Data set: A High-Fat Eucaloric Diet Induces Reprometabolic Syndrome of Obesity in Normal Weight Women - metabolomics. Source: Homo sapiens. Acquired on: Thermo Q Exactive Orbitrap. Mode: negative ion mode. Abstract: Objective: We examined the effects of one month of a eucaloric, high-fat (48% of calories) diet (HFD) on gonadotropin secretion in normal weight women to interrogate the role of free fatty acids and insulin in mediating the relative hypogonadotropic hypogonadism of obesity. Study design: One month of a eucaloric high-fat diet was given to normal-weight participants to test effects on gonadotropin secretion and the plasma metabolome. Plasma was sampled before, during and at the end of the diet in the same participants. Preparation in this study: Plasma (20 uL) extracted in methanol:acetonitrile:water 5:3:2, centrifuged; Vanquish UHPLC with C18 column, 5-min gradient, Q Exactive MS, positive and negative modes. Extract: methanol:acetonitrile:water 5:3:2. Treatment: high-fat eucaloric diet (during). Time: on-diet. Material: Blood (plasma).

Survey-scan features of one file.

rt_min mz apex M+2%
1.59 348.896 6.0e5 15
1.60 196.946 7.3e5 -
1.60 280.909 6.9e5 14
1.61 128.958 4.9e6 7
1.63 178.941 3.8e5 -
1.65 94.979 1.7e6 -
1.65 103.014 8.7e5 -
1.66 113.034 4.2e5 -
1.67 83.024 1.8e6 -
1.70 173.104 6.5e5 -
1.73 224.062 2.9e6 -
1.73 215.002 5.0e5 -
1.74 238.077 1.2e6 -
1.74 199.007 9.0e5 -
1.74 171.102 4.2e5 -
1.74 225.069 4.1e5 -
1.74 203.082 8.4e6 -
1.74 217.017 1.0e6 -
1.74 271.070 7.1e5 -
1.74 221.082 6.0e5 -
1.74 157.086 4.9e5 -
1.75 83.024 3.2e6 -
1.75 245.049 1.4e6 -
1.75 193.099 7.8e5 -
1.75 173.118 5.1e5 -
1.75 122.035 4.7e5 -
1.75 136.050 4.5e5 -
1.75 118.926 4.3e5 -
1.76 179.057 1.2e6 -
1.76 254.623 5.9e5 -
1.77 172.957 1.1e6 -
1.77 194.905 1.0e6 -
1.78 94.979 2.8e6 -
1.78 140.985 1.6e6 -
1.78 162.967 8.0e5 -
1.78 84.989 6.6e5 -
1.78 89.023 6.5e5 -
1.78 144.922 5.2e5 -
1.78 185.118 4.6e5 -
1.78 115.919 3.9e5 -
1.79 367.159 3.5e6 4
1.79 187.133 4.0e5 -
1.80 369.175 2.6e6 4
1.80 397.206 4.0e5 -
1.82 507.224 6.9e5 6
1.82 449.151 6.4e5 -
1.82 448.307 3.8e5 -
1.83 624.316 4.6e5 -
1.83 118.926 6.3e5 -
1.85 121.028 1.4e6 -
1.85 301.041 8.4e5 -
1.85 175.079 5.4e5 -
1.85 261.060 4.5e5 -
1.85 353.032 4.2e5 -
1.85 83.024 2.8e6 -
1.85 363.061 2.2e6 9
1.85 345.050 1.8e6 10
1.85 300.044 1.1e6 6
1.86 116.927 2.3e7 -
1.86 285.083 1.1e8 7
1.86 239.078 7.6e7 7
1.86 299.045 8.4e6 -
1.86 240.077 5.6e6 4
1.86 443.142 4.3e6 13
1.86 275.055 3.8e6 -
1.86 267.073 1.6e6 -
1.86 377.022 1.6e6 10
1.86 307.065 1.5e6 -
1.86 277.052 1.4e6 -
1.86 339.003 1.1e6 -
1.86 367.032 6.8e5 -
1.86 76.969 5.0e5 -
1.86 343.140 4.4e5 -
1.86 276.054 3.8e5 -
1.87 242.176 3.9e6 -
1.87 301.096 1.2e6 -
1.87 503.109 4.6e5 19
1.88 121.028 1.2e6 -
1.88 265.148 3.1e7 4
1.88 221.067 1.7e6 7
1.89 299.099 1.8e7 2
1.89 287.087 1.9e6 -
1.89 505.233 1.8e6 -
1.89 297.153 1.6e6 -
1.89 277.185 5.6e5 -
1.89 127.000 1.9e6 -
1.89 608.321 1.0e6 7
1.90 91.002 1.9e6 -
1.90 69.008 8.3e5 -
1.90 302.074 5.8e5 -
1.90 89.023 5.8e5 -
1.90 140.985 1.0e6 -
1.91 311.169 3.9e6 6
1.91 309.174 5.7e5 -
1.92 144.044 9.3e5 -
1.93 421.227 4.6e5 -
1.93 239.068 7.4e5 -
1.93 293.180 6.7e5 -
1.94 325.185 2.8e6 4
1.94 161.099 1.3e6 -
1.94 207.105 6.0e6 -
1.94 917.480 8.4e5 -
1.94 476.279 5.2e5 -
1.95 221.121 5.8e6 4
1.95 106.040 4.4e6 -
1.95 237.098 3.8e5 -
1.95 267.124 6.5e5 -
1.96 283.104 1.0e6 -
1.96 158.060 9.4e5 -
1.96 208.109 4.7e5 -
1.97 339.200 1.7e6 5
1.98 165.091 4.5e5 -
1.98 333.208 1.1e6 -
1.98 878.499 9.4e5 19
1.98 136.890 6.8e5 -
1.98 478.294 5.8e5 -
1.98 524.279 4.2e5 -
1.99 98.395 4.2e5 -
2.00 134.893 2.3e6 -
2.03 885.551 1.8e7 16
2.03 443.142 1.0e6 13
2.03 98.396 8.5e5 -
2.06 98.508 4.5e5 -
2.06 953.538 3.9e5 -
2.07 143.107 1.8e6 -
2.07 239.060 3.8e6 10
2.07 223.028 7.0e5 -
2.07 240.059 5.0e5 -
2.09 405.268 8.9e5 -
2.09 357.123 4.8e5 -
2.09 465.305 1.1e6 -
2.09 100.932 7.1e5 -
2.10 144.922 4.9e5 -
2.10 160.956 4.2e5 -
2.10 429.180 3.2e6 -
2.10 141.016 6.1e5 -
2.11 403.253 4.5e5 -
2.13 431.185 2.9e6 3
2.13 445.200 5.7e5 -
2.14 227.165 7.6e5 -
2.14 112.984 2.4e6 -
2.14 222.077 5.2e5 -
2.15 194.082 5.4e5 -
2.16 169.123 8.7e5 -
2.17 157.122 5.5e6 -
2.17 383.175 9.7e5 12
2.17 351.203 1.1e7 6
2.17 365.164 3.9e6 9
2.17 411.170 2.8e6 10
2.17 489.147 1.1e6 14
2.17 459.203 7.1e5 -
2.17 446.171 6.4e5 -
2.17 520.394 5.7e5 -
2.18 106.040 1.6e7 -
2.19 314.078 4.1e5 -
2.20 313.079 2.1e6 -
2.22 311.223 6.8e5 -
2.22 195.138 4.4e5 -
2.22 183.138 5.1e5 -
2.23 763.512 9.9e5 5
2.23 802.561 3.9e5 -
2.24 83.024 4.7e6 -
2.24 171.138 4.5e6 -
2.24 391.289 4.5e5 -
2.26 365.219 2.0e6 -
2.26 305.198 1.3e6 -
2.26 271.228 4.8e5 -
2.28 269.213 4.5e5 -
2.30 197.154 5.1e5 -
2.30 233.155 4.1e5 -
2.31 165.040 2.1e6 6
2.31 106.040 4.7e7 -
2.31 132.056 5.6e6 -
2.31 109.039 3.5e6 -
2.31 124.050 2.7e6 -
2.31 148.051 1.7e6 -
2.31 173.082 1.6e6 -
2.31 150.066 1.6e6 -
2.31 161.082 1.5e6 -
2.31 144.056 1.5e6 -
2.31 146.071 1.4e6 -
2.31 200.094 1.3e6 -
2.31 138.066 1.3e6 -
2.31 135.066 1.2e6 -
2.31 134.071 1.2e6 -
2.31 174.078 1.1e6 -
2.31 177.077 1.0e6 -
2.31 185.083 8.6e5 -
2.31 188.093 8.6e5 -
2.31 212.094 8.5e5 -
2.31 108.055 8.2e5 -
2.31 162.066 7.8e5 -
2.31 227.105 7.4e5 -
2.31 189.078 7.4e5 -
2.31 165.077 6.5e5 -
2.31 183.067 6.5e5 -
2.31 239.105 6.4e5 -
2.31 158.071 5.7e5 -
2.31 162.078 5.7e5 -
2.31 121.039 5.3e5 -
